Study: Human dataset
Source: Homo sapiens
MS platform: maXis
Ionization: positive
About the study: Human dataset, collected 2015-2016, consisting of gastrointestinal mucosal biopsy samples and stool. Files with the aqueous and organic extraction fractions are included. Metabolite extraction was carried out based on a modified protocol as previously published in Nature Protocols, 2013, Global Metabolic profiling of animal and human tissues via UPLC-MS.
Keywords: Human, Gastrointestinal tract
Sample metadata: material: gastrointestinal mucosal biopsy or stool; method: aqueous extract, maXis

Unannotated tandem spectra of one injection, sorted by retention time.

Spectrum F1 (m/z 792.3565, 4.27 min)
strong, >25%: [110.071; 120.079; 129.100; 155.080; 156.079; 213.083; 235.109; 253.114]
medium, 5-25%: [130.063; 141.063; 166.087; 187.105; 200.136; 218.115; 252.134; 270.142; 343.199; 373.221; 522.214; 567.250; 573.226; 616.774]

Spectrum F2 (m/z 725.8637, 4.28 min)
strong, >25%: [110.076; 120.086; 129.108; 133.067; 136.079; 155.088; 171.083; 173.064; 183.121; 187.079; 190.092; 201.131; 207.123; 226.129; 235.117; 240.145; 244.106; 261.132; 262.129; 306.157; 358.149; 495.244]

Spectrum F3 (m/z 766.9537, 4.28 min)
strong, >25%: [129.107; 173.137; 201.131]
medium, 5-25%: [110.077; 120.084; 173.100; 183.119; 183.155; 227.113; 229.131; 244.099; 272.174; 300.173; 325.202; 373.225; 402.241; 425.281; 453.269; 454.259; 502.261; 537.315; 550.330]

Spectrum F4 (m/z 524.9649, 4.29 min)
strong, >25%: [110.074; 120.086; 129.108; 136.081; 171.119; 201.133]
medium, 5-25%: [141.108; 143.125; 159.094; 173.100; 185.100; 186.135; 187.117; 187.150; 203.073; 209.112; 215.148; 226.164; 228.142; 245.084; 251.166; 258.154]

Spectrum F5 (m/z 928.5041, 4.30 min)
strong, >25%: [102.059; 120.086; 126.061; 129.108; 136.077; 160.101; 171.117; 173.098; 187.080; 202.085; 231.111; 245.124; 259.098; 259.138; 284.174; 603.284; 707.872; 708.372; 708.874; 783.963; 928.499]
medium, 5-25%: [226.091]

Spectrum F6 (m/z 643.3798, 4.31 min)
strong, >25%: [102.064; 129.113; 263.162]
medium, 5-25%: [104.061; 110.080; 114.064; 120.091; 136.070; 136.087; 185.142; 187.121; 213.105; 217.102; 219.100; 227.086; 243.120; 245.100; 247.093; 250.139; 264.165; 376.149; 477.214]

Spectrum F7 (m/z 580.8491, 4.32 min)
strong, >25%: [110.082; 120.091; 129.112; 156.090; 200.157; 201.140; 213.106]
medium, 5-25%: [136.089; 141.117; 158.106; 159.104; 175.136; 177.119; 183.165; 187.125; 205.116; 212.120; 215.152; 229.136; 244.191; 255.170; 368.193]

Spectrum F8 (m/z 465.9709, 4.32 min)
strong, >25%: [110.080; 111.082; 120.091; 129.113; 155.095; 166.074; 173.143; 181.124; 201.139; 215.157]
medium, 5-25%: [145.073; 159.105; 166.099; 187.121; 223.174; 226.174; 240.154; 249.142; 251.172; 322.216; 384.290; 435.316]

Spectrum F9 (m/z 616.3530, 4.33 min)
strong, >25%: [120.086; 129.107; 169.138; 173.134; 175.124; 187.112; 197.134; 201.130; 244.101; 491.260]
medium, 5-25%: [110.075; 201.093; 213.094; 226.093; 226.162; 268.176; 270.157; 286.163; 288.166; 444.232; 492.260; 590.336]

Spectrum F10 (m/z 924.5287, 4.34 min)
strong, >25%: [129.105; 152.058; 173.134; 201.131; 226.125; 242.159; 270.157; 271.167; 288.165; 329.195; 357.189; 408.200; 426.215; 427.218; 444.224; 491.262; 539.302; 703.393; 774.436; 775.439; 778.418; 924.524]

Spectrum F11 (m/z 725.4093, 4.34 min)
strong, >25%: [126.060; 129.105; 175.125; 183.156; 195.119; 200.147; 211.151; 228.144; 325.199; 546.963; 579.314; 579.650]
medium, 5-25%: [98.062; 110.076; 136.079; 183.119; 201.129; 226.164; 514.615; 547.307; 674.363; 723.395]

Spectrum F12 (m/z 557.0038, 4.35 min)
strong, >25%: [102.059; 110.075; 120.085; 127.090; 129.107; 141.107; 155.086; 159.096; 183.155; 187.113; 201.132; 213.095; 226.161]
medium, 5-25%: [136.079; 152.061; 167.122; 173.064; 173.134; 186.128; 197.134; 215.112; 345.166]

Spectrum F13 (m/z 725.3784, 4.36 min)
strong, >25%: [98.060; 110.071; 126.054; 129.102; 175.118; 183.112; 183.148; 195.110; 200.138; 211.141; 228.133; 325.187; 546.935; 579.288; 579.624; 579.957; 714.346]
medium, 5-25%: [136.074; 155.116; 229.137; 514.584; 722.855]

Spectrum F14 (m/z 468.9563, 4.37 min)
strong, >25%: [110.070; 120.080; 129.102; 156.076; 159.111; 173.126; 183.146; 187.106; 199.177; 201.123]
medium, 5-25%: [136.075; 155.116; 169.132; 187.144; 202.123; 205.096; 211.143; 227.174; 255.143; 266.163; 280.132; 310.208]

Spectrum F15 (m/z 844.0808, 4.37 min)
strong, >25%: [102.055; 110.067; 120.082; 159.090; 176.116; 186.123; 200.100; 201.087; 201.126; 213.088; 217.081; 218.113; 226.112; 229.114; 293.134; 302.097; 344.142; 370.130; 389.131; 469.214; 474.221; 559.277]

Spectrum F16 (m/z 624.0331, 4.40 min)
strong, >25%: [622.029]
medium, 5-25%: [540.005]
weak, <5%: [475.992; 477.988; 558.014]

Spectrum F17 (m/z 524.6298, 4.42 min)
strong, >25%: [110.070; 120.079; 129.102; 159.111; 187.107; 233.165; 261.158; 270.142]
medium, 5-25%: [133.058; 133.083; 136.074; 155.116; 159.087; 171.074; 173.127; 175.119; 185.129; 201.122; 226.153; 240.133; 284.157; 317.181]

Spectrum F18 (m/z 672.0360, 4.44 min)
strong, >25%: [110.067; 129.098; 136.074; 155.077; 157.128; 175.115; 185.051; 185.123; 187.104; 201.119; 203.062; 226.150; 231.056; 256.157; 272.163; 316.140; 343.198; 344.138; 344.203; 415.173; 458.220; 486.202]

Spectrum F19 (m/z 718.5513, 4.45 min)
strong, >25%: [110.069; 120.077; 129.099; 143.076; 157.129; 169.094; 169.129; 185.087; 185.123; 199.065; 199.102; 203.061; 213.082; 213.153; 226.111; 231.055; 256.161; 272.164; 316.140; 343.200; 344.138; 415.173]

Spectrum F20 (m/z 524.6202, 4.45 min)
strong, >25%: [110.068; 120.077; 129.098; 169.092; 187.105; 201.120; 213.079; 229.110; 231.052; 233.159; 256.165]
medium, 5-25%: [136.062; 173.124; 183.145; 185.086; 216.129; 225.094; 226.151; 244.116; 256.119; 270.137; 344.139]

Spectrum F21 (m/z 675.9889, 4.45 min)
strong, >25%: [129.099; 136.072; 159.087; 169.094; 185.088; 187.102; 203.059; 213.080; 215.098]
medium, 5-25%: [102.052; 110.069; 155.077; 181.100; 183.108; 185.123; 198.119; 201.116; 226.149; 229.110; 243.128; 284.117; 326.164]

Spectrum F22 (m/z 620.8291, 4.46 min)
strong, >25%: [477.978; 539.995; 558.005]
medium, 5-25%: [125.989; 129.099; 289.938; 290.920; 331.946; 333.942; 351.951; 352.933; 353.948; 373.955; 393.962; 395.958; 413.968; 415.964; 455.978; 457.975; 475.983; 478.979; 540.997]

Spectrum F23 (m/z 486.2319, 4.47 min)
strong, >25%: [110.069; 120.077; 129.099; 230.143; 235.113; 237.120]
medium, 5-25%: [106.048; 121.078; 130.082; 136.074; 159.086; 166.058; 175.105; 181.127; 195.082; 201.118; 207.119; 257.133; 265.111; 382.144; 382.177; 400.154]

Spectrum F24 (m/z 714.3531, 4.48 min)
strong, >25%: [110.069; 120.079; 129.097; 148.054; 159.071; 173.124; 185.089; 187.067; 187.105; 200.133; 201.121; 211.137; 213.085; 217.078; 227.097; 245.072; 284.118; 287.127; 589.275]
medium, 5-25%: [119.042; 226.148; 244.090]

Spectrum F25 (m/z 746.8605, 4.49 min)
strong, >25%: [129.101; 201.122; 229.116; 300.153; 371.192; 484.276]
medium, 5-25%: [104.051; 136.073; 143.079; 155.080; 185.127; 187.107; 195.110; 199.073; 200.135; 230.122; 250.124; 256.165; 284.156; 301.159; 456.278; 583.347]

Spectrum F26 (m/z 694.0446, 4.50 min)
strong, >25%: [120.079; 129.101; 136.074; 166.057; 169.096; 173.127; 201.122; 237.132; 350.217]
medium, 5-25%: [110.070; 141.101; 143.116; 159.090; 169.131; 171.111; 182.079; 183.148; 187.068; 199.105; 211.140; 226.152; 381.247]

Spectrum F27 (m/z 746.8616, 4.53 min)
strong, >25%: [110.071; 120.079; 126.052; 129.101; 136.078; 155.081; 173.126; 183.148; 187.074; 187.105; 199.107; 200.138; 201.123; 211.143; 212.101; 212.146; 227.098; 229.118; 284.163; 292.125; 300.153; 371.190]

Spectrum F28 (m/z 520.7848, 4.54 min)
strong, >25%: [110.072; 120.080; 127.086; 129.101; 141.100; 159.090; 171.074; 186.122; 187.106; 201.123; 213.084; 220.109; 226.152; 227.102; 237.134]
medium, 5-25%: [169.094; 183.143; 284.125; 312.156; 350.216; 463.217; 471.270]

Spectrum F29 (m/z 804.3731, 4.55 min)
strong, >25%: [185.128; 231.059; 256.165; 344.144; 345.146; 373.135; 415.181; 486.218; 487.222; 599.301]
medium, 5-25%: [129.101; 201.122; 203.065; 250.120; 316.148; 416.185; 438.183; 458.224; 582.236; 600.304; 696.278; 698.365]

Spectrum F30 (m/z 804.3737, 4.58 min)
strong, >25%: [231.061; 256.163; 316.152; 344.143; 345.147; 415.180; 438.184; 458.219; 486.216; 582.233; 599.302; 696.273]
medium, 5-25%: [115.085; 129.102; 136.074; 143.082; 201.121; 203.064; 229.116; 250.122; 373.138; 416.185]

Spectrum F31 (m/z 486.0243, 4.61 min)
strong, >25%: [120.081; 129.101; 136.075; 167.119; 169.133; 201.122; 217.082]
medium, 5-25%: [102.057; 155.079; 159.089; 165.101; 167.087; 171.113; 175.116; 185.087; 197.127; 215.137; 216.137; 226.156; 230.150; 284.153; 286.148]

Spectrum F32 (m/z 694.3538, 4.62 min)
strong, >25%: [110.070; 127.085; 129.101; 136.072; 150.058; 155.080; 172.107; 173.126; 201.123; 212.101; 226.154; 254.150; 283.173; 284.182; 325.182; 359.177; 430.243; 458.237; 490.264; 501.278; 529.278; 694.350]

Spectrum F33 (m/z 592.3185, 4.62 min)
strong, >25%: [110.071; 120.079; 129.101; 155.078; 185.094; 187.107; 201.122; 213.085; 226.155]
medium, 5-25%: [136.075; 147.115; 167.083; 171.111; 186.124; 202.126; 215.107; 229.118; 243.127; 245.128; 247.133; 274.114; 298.171]

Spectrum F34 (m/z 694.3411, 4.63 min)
strong, >25%: [110.068; 120.078; 129.098; 136.074; 150.051; 155.077; 167.077; 172.103; 187.099; 201.116; 212.097; 213.081; 215.096; 226.149; 254.144; 283.130; 283.171; 311.164; 430.231; 458.225; 490.252; 694.335]

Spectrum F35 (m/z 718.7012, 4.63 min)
strong, >25%: [102.053; 110.068; 120.076; 129.098; 130.105; 136.070; 141.099; 159.084; 169.130; 173.122; 175.113; 183.106; 187.070; 199.063; 200.133; 201.120; 202.076; 213.083; 217.076; 229.115; 258.137; 325.178]

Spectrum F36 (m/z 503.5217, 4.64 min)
strong, >25%: [110.070; 120.078; 127.083; 129.099; 136.071; 143.111; 155.077; 159.088; 169.129; 175.113; 187.103; 200.137; 201.118; 211.139; 212.132; 217.073; 226.147; 227.093; 229.111; 313.136; 432.245; 441.209]

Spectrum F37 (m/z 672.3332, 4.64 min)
strong, >25%: [110.069; 120.050; 120.077; 129.098; 136.071; 152.053; 155.076; 156.070; 157.093; 175.105; 185.084; 199.101; 199.139; 201.118; 211.135; 213.080; 217.077; 226.150; 227.093; 240.128; 326.172; 330.152]

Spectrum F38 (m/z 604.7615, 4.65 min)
strong, >25%: [110.068; 120.077; 127.082; 129.097; 136.071; 155.076; 156.098; 159.082; 166.081; 171.075; 183.144; 185.088; 187.100; 201.119; 202.119; 213.082; 224.114; 226.149; 229.111; 235.081; 251.142; 286.130]

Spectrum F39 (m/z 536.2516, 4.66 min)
strong, >25%: [120.073; 206.087; 248.145; 251.106; 446.235]
medium, 5-25%: [104.046; 129.094; 130.057; 132.072; 147.104; 171.102; 181.086; 199.096; 207.097; 230.136; 233.151; 252.109; 279.099; 282.128; 349.187; 428.224; 447.237]

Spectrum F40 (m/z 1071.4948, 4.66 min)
strong, >25%: [446.235; 1071.494]
medium, 5-25%: [168.056; 248.144; 251.105; 279.099; 428.224; 447.238; 461.191; 593.297]
weak, <5%: [120.074; 204.077; 280.106; 282.129; 348.115; 392.177; 402.214; 448.247; 594.297; 598.271; 680.320; 681.327]

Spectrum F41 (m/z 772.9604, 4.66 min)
strong, >25%: [110.063; 120.073; 129.094; 136.065; 155.074; 157.125; 185.152; 187.096; 199.093; 201.111; 203.092; 211.126; 229.101; 231.047; 256.148; 283.154; 316.130; 344.126; 345.126; 415.156; 486.190; 550.267]

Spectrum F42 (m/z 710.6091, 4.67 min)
strong, >25%: [110.065; 120.074; 129.094; 143.072; 159.079; 185.117; 185.153; 186.117; 201.111; 213.074; 213.144; 215.092; 226.104; 231.048; 235.102; 245.059; 256.152; 284.179; 344.128; 373.117; 415.161; 486.196]

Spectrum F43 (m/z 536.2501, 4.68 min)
strong, >25%: [120.073; 206.087; 248.145; 251.105; 446.234]
medium, 5-25%: [104.046; 129.093; 130.057; 132.071; 147.103; 171.101; 181.086; 199.095; 207.097; 230.135; 233.149; 252.108; 279.099; 282.127; 330.161; 349.186; 447.236]

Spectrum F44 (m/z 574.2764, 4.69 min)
strong, >25%: [110.064; 129.094; 159.081; 166.050; 186.112; 220.094; 237.119; 251.134; 350.197]
medium, 5-25%: [130.057; 132.071; 134.036; 141.093; 170.048; 209.125; 223.141; 227.087; 285.171; 352.176; 355.154; 356.121; 451.239]

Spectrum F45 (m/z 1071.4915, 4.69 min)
strong, >25%: [446.233; 1071.491]
medium, 5-25%: [126.048; 129.094; 136.066; 186.063; 208.060; 223.058; 235.102; 248.144; 251.103; 279.097; 330.160; 349.189; 392.180; 428.223; 447.239; 448.233; 461.194; 494.210; 495.172; 593.286]

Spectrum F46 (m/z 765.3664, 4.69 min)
strong, >25%: [110.064; 129.093; 159.081; 166.051; 186.112; 209.128; 220.094; 226.103; 227.088; 237.119; 238.124; 350.198; 451.240; 631.301]
medium, 5-25%: [141.090; 155.072; 164.107; 185.081; 213.077; 226.141; 240.119; 351.202]

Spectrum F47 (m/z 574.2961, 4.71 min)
strong, >25%: [110.068; 129.098; 159.087; 166.056; 170.053; 186.117; 209.133; 220.101; 227.098; 237.128; 350.209; 451.255]
medium, 5-25%: [132.077; 141.098; 164.113; 199.100; 214.111; 238.131; 251.143; 352.187; 356.134; 380.184]

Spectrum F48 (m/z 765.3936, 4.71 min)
strong, >25%: [110.068; 129.098; 159.087; 166.057; 183.140; 201.118; 209.132; 214.112; 220.102; 223.153; 227.097; 237.127; 238.131; 350.207; 356.137]
medium, 5-25%: [215.132; 226.149; 233.106; 251.142; 285.188; 351.208; 451.256]

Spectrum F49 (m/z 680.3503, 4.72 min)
strong, >25%: [110.067; 120.077; 129.098; 136.070; 183.142; 191.112; 213.079; 219.105; 226.148; 314.130; 332.188; 359.182]
medium, 5-25%: [127.082; 141.102; 167.077; 187.104; 201.117; 214.112; 227.095; 228.126; 229.112; 383.190]

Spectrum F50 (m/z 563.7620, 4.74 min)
strong, >25%: [120.079; 136.074; 235.118; 237.122; 238.124]
medium, 5-25%: [110.070; 129.101; 166.059; 174.090; 192.100; 193.097; 201.122; 207.124; 226.151; 236.117; 257.138; 265.116; 285.134; 382.184; 400.159; 428.159; 497.211]

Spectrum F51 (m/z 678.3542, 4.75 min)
strong, >25%: [110.071; 120.079; 127.084; 129.101; 141.101; 155.080; 185.087; 187.108; 191.114; 201.124; 213.085; 219.112; 226.152]
medium, 5-25%: [131.071; 152.057; 167.077; 183.145; 186.123; 209.092; 212.102; 237.134; 383.191]

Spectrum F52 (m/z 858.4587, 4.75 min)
strong, >25%: [129.101; 136.074; 238.120; 256.130; 480.255; 497.279; 498.283; 568.321; 612.291; 667.383; 768.435]
medium, 5-25%: [110.068; 120.081; 157.059; 199.107; 204.080; 229.153; 325.148; 343.161; 412.178; 569.319; 769.436]

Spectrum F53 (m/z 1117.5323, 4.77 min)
strong, >25%: [217.083; 245.078; 279.100; 316.151; 340.147; 358.164; 445.190; 556.229; 574.240; 673.310]
medium, 5-25%: [167.084; 199.071; 330.165; 378.174; 427.183; 429.238; 546.234; 558.277; 674.315; 786.392; 846.418; 1117.546]

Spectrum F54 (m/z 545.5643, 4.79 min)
strong, >25%: [129.104; 159.093; 166.063; 186.126; 220.111; 237.138; 350.225]
medium, 5-25%: [110.073; 132.082; 170.061; 199.110; 209.141; 215.106; 227.105; 238.141; 251.154; 285.196; 352.204; 356.149; 451.273; 471.282; 516.322]

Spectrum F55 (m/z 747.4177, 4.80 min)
strong, >25%: [110.072; 129.103; 159.080; 173.093; 185.092; 201.128; 205.100; 254.151; 258.149; 295.139; 313.154; 318.183; 341.188; 359.200; 394.217; 412.225; 413.231; 430.234; 526.314; 543.322]
medium, 5-25%: [187.076; 272.165]

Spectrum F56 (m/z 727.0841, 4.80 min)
strong, >25%: [110.072; 129.104; 159.093; 166.063; 186.126; 220.110; 237.138; 350.224]
medium, 5-25%: [136.078; 173.095; 199.109; 209.142; 215.106; 238.142; 240.137; 251.152; 258.146; 356.150; 451.275; 471.279; 516.324; 702.405]

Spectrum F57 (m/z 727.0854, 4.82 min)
strong, >25%: [110.073; 129.104; 159.093; 166.064; 186.128; 209.143; 220.111; 237.139; 350.224; 451.276]
medium, 5-25%: [136.078; 173.095; 187.111; 214.123; 215.105; 238.140; 240.140; 258.147; 372.209; 459.298; 516.322; 702.412]

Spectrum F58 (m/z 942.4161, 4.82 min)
strong, >25%: [158.048; 388.106; 473.197; 501.192; 572.230; 643.271]
medium, 5-25%: [129.105; 231.064; 273.077; 369.130; 389.108; 474.199; 502.195; 557.203; 573.234; 643.346; 644.272; 701.267; 756.356; 757.359; 930.333; 942.416]

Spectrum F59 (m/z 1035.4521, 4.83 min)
strong, >25%: [273.076; 388.104; 473.197; 501.191; 572.232; 573.234; 643.268; 644.267; 756.356; 1035.447]
medium, 5-25%: [167.120; 226.123; 231.066; 243.147; 256.170; 360.111; 389.111; 483.186; 502.199; 554.216; 574.233; 757.364]

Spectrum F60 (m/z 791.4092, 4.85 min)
strong, >25%: [110.069; 129.099; 159.088; 166.057; 186.119; 209.135; 220.104; 237.130; 350.211; 451.258; 659.338]
medium, 5-25%: [175.116; 201.119; 211.138; 223.147; 227.096; 238.133; 240.130; 251.144; 416.252; 546.777; 660.341]

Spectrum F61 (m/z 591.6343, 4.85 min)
strong, >25%: [110.068; 120.078; 129.099; 201.117; 226.149]
medium, 5-25%: [130.088; 136.070; 155.078; 169.093; 181.058; 185.047; 185.091; 185.127; 197.125; 213.081; 229.108; 231.121; 240.135; 245.077; 280.115; 369.179; 462.208]

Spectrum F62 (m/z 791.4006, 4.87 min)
strong, >25%: [110.068; 129.098; 159.086; 166.057; 186.118; 209.133; 220.101; 237.127; 350.210; 451.253; 659.330]
medium, 5-25%: [136.070; 175.112; 201.118; 217.075; 223.150; 227.095; 232.133; 238.131; 416.249; 660.339; 758.396]

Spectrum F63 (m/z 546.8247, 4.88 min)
strong, >25%: [102.064; 110.069; 120.076; 129.097; 133.082; 144.072; 153.055; 155.077; 159.086; 160.089; 166.083; 169.127; 177.105; 183.108; 195.120; 195.142; 201.117; 213.076; 226.146; 227.092; 237.125; 375.189]
